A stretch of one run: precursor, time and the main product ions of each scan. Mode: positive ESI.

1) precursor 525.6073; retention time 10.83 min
Mass|Relative intensity %
508.321|34
507.307|100
489.378|10
481.331|5
437.370|5
413.237|8
395.244|7
387.221|6
379.344|5
370.368|6
369.316|16
351.241|13
299.226|7
239.140|4

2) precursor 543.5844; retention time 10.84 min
Mass|Relative intensity %
527.380|3
526.341|32
525.325|100
524.223|3
508.327|17
507.330|49
395.205|4
387.315|3
379.275|4
370.240|6
369.316|15
317.202|9
299.279|5
257.198|4

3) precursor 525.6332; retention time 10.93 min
Mass|Relative intensity %
509.285|6
508.308|34
507.289|100
489.309|7
413.228|7
395.270|6
387.321|6
379.318|6
369.259|21
367.263|6
353.235|5
351.246|10
327.283|5
299.259|5

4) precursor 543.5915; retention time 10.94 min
Mass|Relative intensity %
526.346|35
525.307|100
524.358|6
508.349|14
507.346|41
489.252|4
485.300|13
413.301|4
395.229|4
387.250|5
370.260|5
369.320|22
317.280|9
299.274|6

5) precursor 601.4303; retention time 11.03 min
Mass|Relative intensity %
585.308|6
584.303|31
583.322|100
566.327|8
565.333|20
539.391|5
521.297|5
513.362|5
496.412|7
495.422|9
477.282|7
351.122|8
350.181|20
349.078|16

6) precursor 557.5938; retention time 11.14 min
Mass|Relative intensity %
540.284|16
539.294|42
521.277|7
496.282|4
495.343|25
478.271|5
477.323|14
469.384|7
468.359|4
308.097|14
307.112|100
251.056|6
223.064|10
222.083|5

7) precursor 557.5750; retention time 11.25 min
Mass|Relative intensity %
541.309|9
540.367|13
539.297|35
538.342|18
537.355|12
495.340|20
477.363|9
471.336|11
470.344|28
469.383|100
451.302|18
307.117|48
279.091|8
251.074|9

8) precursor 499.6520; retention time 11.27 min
Mass|Relative intensity %
483.350|8
482.337|38
481.322|100
464.359|4
463.350|13
455.267|7
437.389|5
411.296|11
401.281|5
369.206|9
351.297|5
325.246|5
323.288|3
299.252|6

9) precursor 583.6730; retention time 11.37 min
Mass|Relative intensity %
523.427|2
522.366|9
521.363|23
503.337|2
497.357|7
496.344|35
495.357|100
428.267|2
427.319|6
333.172|4
246.211|2
245.133|5

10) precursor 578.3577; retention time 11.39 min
Mass|Relative intensity %
543.214|3
526.293|21
525.298|100
524.044|3
508.352|4
507.353|13
482.329|3
481.288|3
387.254|3
370.219|3
369.336|13
299.252|3
289.328|4
233.200|3

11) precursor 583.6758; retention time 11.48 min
Mass|Relative intensity %
565.330|2
523.393|2
522.351|7
521.333|26
503.301|2
497.380|8
496.360|38
495.368|100
427.314|9
334.168|2
333.121|6
271.094|1
246.093|1
245.130|6

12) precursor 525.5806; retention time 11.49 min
Mass|Relative intensity %
509.305|16
508.311|38
507.303|100
489.264|10
481.338|21
370.288|28
369.317|81
367.206|10
351.261|12
328.183|6
327.131|46
299.244|23
257.212|13
239.142|6

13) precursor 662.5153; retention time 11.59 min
Mass|Relative intensity %
643.379|9
642.393|3
551.251|5
550.239|24
549.240|100
450.248|7
449.216|29
365.220|6
354.189|8
338.144|3
337.145|14
336.123|65
236.107|3
218.179|7

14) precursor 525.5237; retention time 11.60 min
Mass|Relative intensity %
509.343|16
509.026|6
508.277|34
507.307|100
506.270|9
489.325|10
467.190|6
395.251|6
370.289|11
369.261|22
327.162|16
325.239|8
299.243|7
239.168|6

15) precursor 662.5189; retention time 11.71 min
Mass|Relative intensity %
660.361|12
645.359|15
644.317|20
643.313|35
642.380|33
607.307|32
551.252|22
550.256|35
549.227|100
449.255|35
365.231|28
349.234|20
337.177|16
336.199|58

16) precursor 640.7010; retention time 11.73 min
Mass|Relative intensity %
624.393|61
623.346|82
622.336|84
621.262|100
604.236|29
603.329|26
595.354|32
579.306|30
554.323|37
553.325|65
528.255|35
527.161|32
345.211|23
196.141|45

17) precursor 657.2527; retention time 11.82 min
Mass|Relative intensity %
641.383|18
640.360|48
639.378|100
638.403|23
637.370|56
622.419|9
621.377|19
613.307|8
611.360|5
461.255|5
345.214|19
343.184|11
335.211|10
317.206|7

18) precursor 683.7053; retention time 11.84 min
Mass|Relative intensity %
681.417|32
667.487|30
666.597|100
665.369|41
664.389|30
663.399|47
655.395|13
637.419|10
573.319|12
372.284|9
371.219|42
370.211|12
369.223|38
335.239|18

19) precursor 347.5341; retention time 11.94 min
Mass|Relative intensity %
291.197|17
217.092|12
207.040|13
193.084|100
191.095|12
189.130|27
175.087|28
161.123|17
155.068|60
151.082|15
138.112|12
137.096|75
123.097|19
109.135|50

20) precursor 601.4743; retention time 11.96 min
Mass|Relative intensity %
584.331|19
583.324|73
572.429|11
571.299|11
540.336|13
539.359|16
513.327|29
512.315|17
495.310|19
471.322|14
402.221|12
401.261|81
324.145|19
323.121|100

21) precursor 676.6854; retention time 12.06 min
Mass|Relative intensity %
565.233|6
564.261|33
563.269|100
550.255|16
549.230|36
464.262|10
463.212|24
450.256|5
449.229|17
354.162|6
350.166|40
337.191|16
336.163|52
218.054|7

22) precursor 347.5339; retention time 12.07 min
Mass|Relative intensity %
329.103|32
328.227|16
293.134|25
291.149|40
249.125|21
235.097|22
194.033|37
192.988|100
189.222|21
155.117|82
137.060|89
123.070|29
121.109|17
109.150|67

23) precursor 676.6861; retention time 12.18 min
Mass|Relative intensity %
658.335|16
657.478|12
564.255|38
563.246|100
550.179|12
549.237|40
464.268|9
463.225|22
449.215|8
350.189|22
337.129|11
336.155|55
236.101|9
232.131|7

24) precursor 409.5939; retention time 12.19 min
Mass|Relative intensity %
393.252|7
392.282|13
391.209|16
321.227|7
285.140|11
270.180|18
269.151|100
266.168|5
265.184|6
251.167|11
212.174|11
211.129|45
209.095|5
173.143|5

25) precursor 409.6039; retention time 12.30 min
Mass|Relative intensity %
392.273|11
391.287|44
390.271|11
321.176|13
285.180|13
270.181|16
269.162|100
267.180|10
265.102|9
251.173|17
241.184|15
225.158|9
212.105|8
211.143|66

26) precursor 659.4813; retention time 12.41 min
Mass|Relative intensity %
643.385|12
642.388|38
641.414|100
640.428|3
639.493|8
624.351|2
623.414|6
616.383|4
615.460|6
598.435|2
597.438|6
579.361|1
405.287|1
345.278|3

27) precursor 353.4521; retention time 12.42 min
Mass|Relative intensity %
336.316|11
335.223|27
334.122|100
333.033|17
317.104|10
310.898|10
285.082|18
280.084|13
266.776|17
253.054|8
215.058|14
209.928|10
195.928|9
186.210|11

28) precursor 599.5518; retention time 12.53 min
Mass|Relative intensity %
583.312|4
582.318|4
581.335|14
580.372|2
557.409|8
556.377|44
555.387|100
554.385|4
537.404|4
486.259|4
413.181|2
397.116|5
349.199|2
323.178|3

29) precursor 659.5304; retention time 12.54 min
Mass|Relative intensity %
657.370|10
643.373|13
642.386|33
641.391|100
640.390|25
639.384|37
623.345|10
615.340|5
597.401|9
545.260|5
459.251|4
455.216|5
363.181|7
345.258|5

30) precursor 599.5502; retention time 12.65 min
Mass|Relative intensity %
583.353|22
582.292|10
581.348|24
580.345|7
557.389|11
556.401|40
555.366|100
554.302|4
511.276|4
487.242|6
486.197|13
397.126|11
335.314|5
317.065|3

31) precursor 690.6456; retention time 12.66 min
Mass|Relative intensity %
673.335|9
671.312|13
670.400|9
578.208|19
577.240|61
564.238|41
563.224|100
477.124|7
463.231|23
368.150|14
351.164|18
350.171|84
336.165|40
232.097|9

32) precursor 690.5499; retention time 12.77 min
Mass|Relative intensity %
673.408|28
672.362|21
671.345|63
670.573|100
670.180|18
645.381|24
577.264|56
564.246|23
563.289|67
477.254|24
463.255|18
351.190|26
350.169|39
336.218|32

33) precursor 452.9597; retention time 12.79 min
Mass|Relative intensity %
435.329|16
434.716|9
434.120|14
433.146|15
432.666|14
432.187|16
431.743|11
431.378|9
413.190|100
411.197|42
410.306|17
325.178|12
313.383|10
309.183|25

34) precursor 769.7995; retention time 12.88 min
Mass|Relative intensity %
767.473|75
753.478|28
752.519|40
751.406|76
750.364|33
749.448|35
413.252|31
412.210|32
411.232|100
325.114|77
310.150|44
309.110|81
295.150|39
279.124|35

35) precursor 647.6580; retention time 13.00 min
Mass|Relative intensity %
631.294|21
630.271|42
629.332|100
628.894|7
612.491|9
612.303|21
611.391|100
503.290|8
441.203|6
337.202|9
336.177|9
335.178|61
318.154|10
317.189|41

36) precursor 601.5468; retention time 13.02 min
Mass|Relative intensity %
592.746|3
591.334|2
585.277|2
584.434|6
583.350|24
582.322|5
559.384|10
558.378|40
557.396|100
556.494|2
511.379|2
488.286|2
386.211|2
221.145|2

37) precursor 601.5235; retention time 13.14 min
Mass|Relative intensity %
585.339|17
584.358|21
583.336|50
582.357|12
559.374|6
558.401|46
557.403|100
556.429|4
513.417|5
512.112|4
495.264|4
435.172|4
323.150|6
321.259|5

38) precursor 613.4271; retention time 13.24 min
Mass|Relative intensity %
611.386|100
597.340|13
595.299|27
594.382|16
593.321|16
357.426|16
356.347|35
337.214|15
335.191|90
331.199|21
317.169|15
313.152|22
301.171|21
299.173|23

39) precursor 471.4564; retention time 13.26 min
Mass|Relative intensity %
463.755|29
463.198|100
455.278|24
454.305|13
453.212|19
452.253|26
425.035|13
417.174|17
411.177|18
391.282|16
359.202|21
357.136|15
339.151|13
338.134|26

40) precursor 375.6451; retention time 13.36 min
Mass|Relative intensity %
305.175|9
291.170|17
277.185|24
263.135|7
252.171|15
251.165|88
250.151|37
249.154|100
235.170|11
223.153|24
211.068|12
209.155|13
195.128|8
157.094|10

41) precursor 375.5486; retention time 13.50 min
Mass|Relative intensity %
305.323|10
292.262|8
277.152|17
252.209|10
251.141|66
250.160|53
249.148|100
235.189|8
225.165|9
223.161|30
211.066|8
209.116|15
197.147|13
157.107|10

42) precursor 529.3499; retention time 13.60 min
Mass|Relative intensity %
491.325|9
468.266|64
467.294|100
450.348|17
449.274|18
448.150|9
447.211|10
416.147|8
413.227|9
331.180|19
328.099|8
283.086|10
248.948|11
247.075|22

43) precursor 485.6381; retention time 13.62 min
Mass|Relative intensity %
483.341|100
481.575|24
481.232|30
480.437|41
467.048|13
465.375|26
443.166|14
441.344|14
427.422|14
398.273|13
357.228|13
298.178|20
256.155|20
255.256|18

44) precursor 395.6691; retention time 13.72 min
Mass|Relative intensity %
378.270|20
377.284|92
335.253|9
325.200|17
312.206|21
311.226|100
307.215|15
294.222|9
293.219|38
271.176|12
269.174|37
253.193|10
251.176|29
241.223|10

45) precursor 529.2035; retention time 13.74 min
Mass|Relative intensity %
512.357|4
511.274|4
510.307|5
509.418|12
491.569|3
483.288|8
301.269|25
300.293|11
283.238|8
282.278|6
272.304|8
271.272|100
270.306|87
265.168|2

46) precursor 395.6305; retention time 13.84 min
Mass|Relative intensity %
378.284|24
377.287|97
325.221|26
312.200|14
311.208|100
307.179|13
297.265|9
294.190|13
293.211|31
269.197|34
265.180|9
253.201|10
251.183|22
201.186|8

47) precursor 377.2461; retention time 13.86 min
Mass|Relative intensity %
319.277|38
305.257|55
293.184|61
277.168|30
253.163|39
251.064|55
250.170|40
249.189|42
225.145|32
197.075|27
185.184|30
171.098|60
159.141|95
157.114|100

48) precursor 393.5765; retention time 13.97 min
Mass|Relative intensity %
283.195|4
282.102|15
281.142|100
280.043|6
279.140|7
278.938|11
263.039|4
260.994|7
260.196|12
198.897|3
195.017|5
167.008|13
150.036|10
149.022|51

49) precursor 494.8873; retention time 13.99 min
Mass|Relative intensity %
493.250|15
479.288|20
478.259|16
477.352|8
476.308|5
450.158|6
449.199|10
440.150|8
439.180|19
393.263|6
298.320|9
283.114|8
270.292|100
255.163|22

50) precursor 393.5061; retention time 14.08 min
Mass|Relative intensity %
377.142|5
375.245|11
334.095|6
307.208|7
293.252|4
282.194|10
281.162|100
280.012|16
278.977|10
268.080|13
195.071|14
167.014|5
150.012|15
148.980|15

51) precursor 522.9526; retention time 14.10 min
Mass|Relative intensity %
299.309|20
298.349|100
271.321|16
270.329|86

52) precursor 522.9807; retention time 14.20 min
Mass|Relative intensity %
507.363|2
505.259|3
504.236|2
479.427|3
367.364|3
359.326|2
298.357|100
283.180|4
271.230|9
270.319|72
268.241|2
266.212|2
255.115|3
197.010|3

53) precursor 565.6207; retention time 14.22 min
Mass|Relative intensity %
563.185|11
549.276|7
548.461|20
547.271|10
546.252|20
505.319|8
502.319|15
501.308|33
479.389|12
478.301|38
477.326|100
344.293|14
313.139|35
255.128|19

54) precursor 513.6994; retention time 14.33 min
Mass|Relative intensity %
497.268|20
496.206|18
495.340|29
479.347|100
478.358|9
477.336|15
437.444|7
357.142|15
343.183|15
339.194|30
327.155|35
307.281|14
283.213|12
256.232|11

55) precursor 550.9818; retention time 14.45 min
Mass|Relative intensity %
300.366|1
299.329|17
298.341|100
296.315|3

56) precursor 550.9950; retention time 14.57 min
Mass|Relative intensity %
541.526|2
535.377|18
535.149|7
534.936|2
533.324|3
506.321|2
504.984|2
491.392|2
448.804|2
299.334|21
298.369|100
297.192|2
296.333|5
213.178|2

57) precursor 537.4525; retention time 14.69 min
Mass|Relative intensity %
527.282|2
493.314|1
492.358|6
491.398|15
478.399|1
368.303|1
297.181|2
282.141|4
257.115|1
256.112|12
255.116|100
215.070|2
213.098|10
197.106|11

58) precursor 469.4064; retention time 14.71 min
Mass|Relative intensity %
452.243|42
451.316|100
450.296|63
425.263|39
424.053|67
423.084|40
338.119|64
327.397|38
293.053|41
283.158|55
247.116|38
178.164|50
141.022|39
135.173|61

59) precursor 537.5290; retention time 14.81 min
Mass|Relative intensity %
535.393|3
518.384|3
497.339|3
497.211|13
493.296|2
492.337|4
491.384|4
479.252|5
477.433|2
385.239|3
256.131|15
255.121|100
213.090|10
197.080|9

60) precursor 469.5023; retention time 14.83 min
Mass|Relative intensity %
467.357|46
453.163|15
452.263|24
451.190|100
435.209|20
427.782|17
423.307|16
410.316|16
409.396|29
339.151|34
337.060|15
335.158|15
328.187|19
283.181|60

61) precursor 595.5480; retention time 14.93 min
Mass|Relative intensity %
593.411|7
579.359|1
537.404|2
519.375|1
509.185|1
355.209|2
315.168|3
314.154|15
313.157|100
272.159|2
271.121|14
256.165|2
255.132|22
213.155|3

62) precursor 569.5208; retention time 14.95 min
Mass|Relative intensity %
553.383|1
553.162|1
535.325|3
495.363|1
371.147|7
314.186|15
313.177|100
312.390|5
273.057|1
271.154|20
256.116|2
255.118|27
213.053|2
197.180|1

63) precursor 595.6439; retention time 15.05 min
Mass|Relative intensity %
585.111|3
543.365|2
529.029|1
510.459|1
385.236|1
383.334|2
315.130|2
314.142|12
313.177|100
271.119|18
257.095|2
256.137|6
255.124|27
213.087|3

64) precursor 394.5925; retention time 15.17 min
Mass|Relative intensity %
377.284|1
325.296|1
324.290|7
323.255|53
322.217|32
308.222|2
282.210|7
253.154|1
252.152|2
211.098|1
135.107|12
134.102|100
118.105|1
115.121|2

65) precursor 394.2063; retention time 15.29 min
Mass|Relative intensity %
375.259|9
336.196|7
335.214|14
323.251|5
309.182|5
270.147|6
269.149|37
268.132|100
267.157|22
251.178|8
241.126|4
211.187|8
199.149|6
134.145|6

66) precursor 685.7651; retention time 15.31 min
Mass|Relative intensity %
680.618|94
669.315|58
668.334|46
667.366|35
666.297|41
641.649|37
640.415|34
515.225|100
514.366|36
418.772|49
405.199|33
314.834|45
311.209|35
199.053|40

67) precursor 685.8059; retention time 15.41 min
Mass|Relative intensity %
683.346|100
682.488|28
682.299|37
667.368|22
649.337|23
641.262|24
640.062|40
613.356|55
567.491|26
559.209|32
535.085|42
429.188|37
415.335|22
403.240|23

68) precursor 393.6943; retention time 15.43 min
Mass|Relative intensity %
377.181|7
375.270|10
335.257|19
323.215|10
322.242|14
309.174|6
283.249|6
269.156|41
268.155|100
267.137|26
251.193|10
211.128|11
199.134|12
134.174|17

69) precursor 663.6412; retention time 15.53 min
Mass|Relative intensity %
661.450|6
609.324|3
608.306|40
607.610|6
607.296|100
553.260|3
552.279|27
551.292|62
550.362|2
549.276|7
496.203|5
495.249|12
449.231|2
336.157|4

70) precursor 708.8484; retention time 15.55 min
Mass|Relative intensity %
707.325|3
706.541|1
689.235|1
665.327|4
664.289|47
663.401|100
641.551|2
609.234|2
608.344|11
607.333|24
551.265|2
429.239|3

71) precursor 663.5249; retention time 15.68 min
Mass|Relative intensity %
661.469|8
608.306|37
607.291|100
553.276|5
552.275|21
551.280|69
550.266|8
549.259|18
496.191|6
495.184|12
449.242|6
337.204|3
336.162|12
283.265|3

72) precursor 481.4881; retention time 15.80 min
Mass|Relative intensity %
466.222|1
465.208|1
454.359|1
453.305|5
440.304|1
357.217|3
356.200|23
355.188|100
326.203|6
325.168|12
283.083|3
184.084|1

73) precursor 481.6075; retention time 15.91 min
Mass|Relative intensity %
466.198|10
465.270|29
464.937|15
463.259|8
453.216|13
436.377|9
435.329|12
357.165|8
356.219|21
355.203|100
325.167|20
284.163|7
283.141|68
239.089|20

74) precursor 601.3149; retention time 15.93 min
Mass|Relative intensity %
599.391|88
585.392|16
584.355|20
583.347|66
582.262|18
556.384|14
459.367|29
415.237|64
350.128|23
349.184|88
345.206|22
343.180|15
319.212|51
283.261|100

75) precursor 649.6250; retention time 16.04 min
Mass|Relative intensity %
647.631|19
647.393|100
631.366|30
630.279|21
629.437|24
615.379|23
613.277|26
609.142|20
595.351|22
561.343|17
391.081|18
367.266|85
331.263|25
283.222|20

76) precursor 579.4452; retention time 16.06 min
Mass|Relative intensity %
577.394|100
575.376|7
561.399|5
559.303|4
538.095|5
537.357|6
536.373|18
535.338|31
518.617|4
445.280|5
331.134|5
323.202|7
301.066|6
295.128|14

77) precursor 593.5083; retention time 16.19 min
Mass|Relative intensity %
591.336|88
589.328|32
577.401|27
576.407|100
575.360|57
574.318|47
573.417|17
566.402|47
550.362|36
548.267|39
547.321|59
546.377|19
529.337|28
249.141|18

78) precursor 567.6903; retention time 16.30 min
Mass|Relative intensity %
551.326|19
550.493|19
548.525|9
525.538|8
525.250|9
524.389|16
523.374|100
521.331|8
455.345|19
327.151|20
312.242|9
289.145|11
287.141|9
284.256|10

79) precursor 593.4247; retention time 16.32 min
Mass|Relative intensity %
591.326|81
589.348|25
577.367|20
576.434|100
575.301|30
574.362|40
573.367|33
566.405|32
550.466|42
548.336|32
547.396|50
529.330|35
509.245|31
243.171|22

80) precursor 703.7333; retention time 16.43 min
Mass|Relative intensity %
701.515|12
701.275|8
686.467|7
685.387|12
570.381|42
569.352|100
525.271|6
503.147|6
439.176|12
422.281|6
421.200|12
420.158|16
419.132|79
415.211|7

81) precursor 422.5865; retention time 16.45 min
Mass|Relative intensity %
377.233|6
351.255|4
350.296|9
338.292|9
337.245|41
336.229|100
323.217|4
322.245|9
296.242|12
196.107|3
195.116|5
148.144|12
135.119|4
134.125|52

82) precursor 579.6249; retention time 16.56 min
Mass|Relative intensity %
577.427|100
576.266|9
575.364|40
570.692|11
562.423|12
560.399|8
559.614|7
521.301|17
464.059|10
323.217|7
321.959|7
297.184|12
295.087|10
239.114|10

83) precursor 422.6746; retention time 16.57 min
Mass|Relative intensity %
352.249|2
351.278|9
350.245|11
338.238|5
337.262|42
336.256|100
324.237|2
323.239|3
322.278|9
296.262|5
195.091|4
162.164|3
148.126|11
134.123|23

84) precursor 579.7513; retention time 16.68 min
Mass|Relative intensity %
563.229|65
560.398|39
542.492|38
535.522|64
510.701|61
473.210|50
453.272|67
425.084|33
419.272|36
412.272|44
411.087|33
323.209|100
243.303|40
199.209|42

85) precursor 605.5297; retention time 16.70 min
Mass|Relative intensity %
603.398|95
601.358|41
581.326|26
561.412|21
559.327|36
558.488|18
558.240|22
543.469|64
495.158|43
433.303|41
284.247|100
283.273|66
255.212|26
253.053|20

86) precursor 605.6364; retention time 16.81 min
Mass|Relative intensity %
603.407|63
601.439|62
587.214|36
586.455|40
586.007|35
561.302|22
559.312|100
538.709|26
508.303|28
433.272|23
409.268|30
283.278|27
227.256|25
193.053|25

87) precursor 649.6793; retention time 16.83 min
Mass|Relative intensity %
633.353|17
632.361|58
631.367|100
615.554|17
611.348|19
610.433|36
605.404|16
603.396|29
575.398|17
537.188|19
525.255|21
409.270|18
405.154|20
269.324|25

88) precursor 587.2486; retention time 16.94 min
Mass|Relative intensity %
571.300|6
569.291|6
543.430|11
532.277|7
531.310|40
530.316|100
529.319|6
476.355|5
475.292|17
474.310|43
371.165|4
336.129|13
335.152|55
215.052|5

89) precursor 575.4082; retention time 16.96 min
Mass|Relative intensity %
573.471|33
559.320|35
558.278|32
557.360|69
556.984|43
556.482|18
529.206|19
447.158|14
425.281|29
394.137|13
393.175|42
357.179|13
323.346|27
283.254|100

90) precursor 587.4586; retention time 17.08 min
Mass|Relative intensity %
571.348|29
569.270|20
568.353|21
543.117|16
542.515|12
541.416|15
531.278|35
530.333|100
523.619|12
475.348|21
474.278|48
335.135|13
295.278|16
283.216|19

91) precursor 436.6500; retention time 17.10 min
Mass|Relative intensity %
418.358|11
392.173|7
391.194|30
365.298|15
364.321|12
351.270|45
350.262|100
338.254|12
337.220|26
336.237|56
310.317|13
195.063|17
148.122|12
134.121|31

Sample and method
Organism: Fungi
Mass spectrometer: amaZon X
Preparation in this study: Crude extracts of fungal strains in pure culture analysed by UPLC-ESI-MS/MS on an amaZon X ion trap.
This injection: material: crude extract of pure fungal culture; method: UPLC-ESI-MS/MS, amaZon X; setting: root endosphere isolate
Title: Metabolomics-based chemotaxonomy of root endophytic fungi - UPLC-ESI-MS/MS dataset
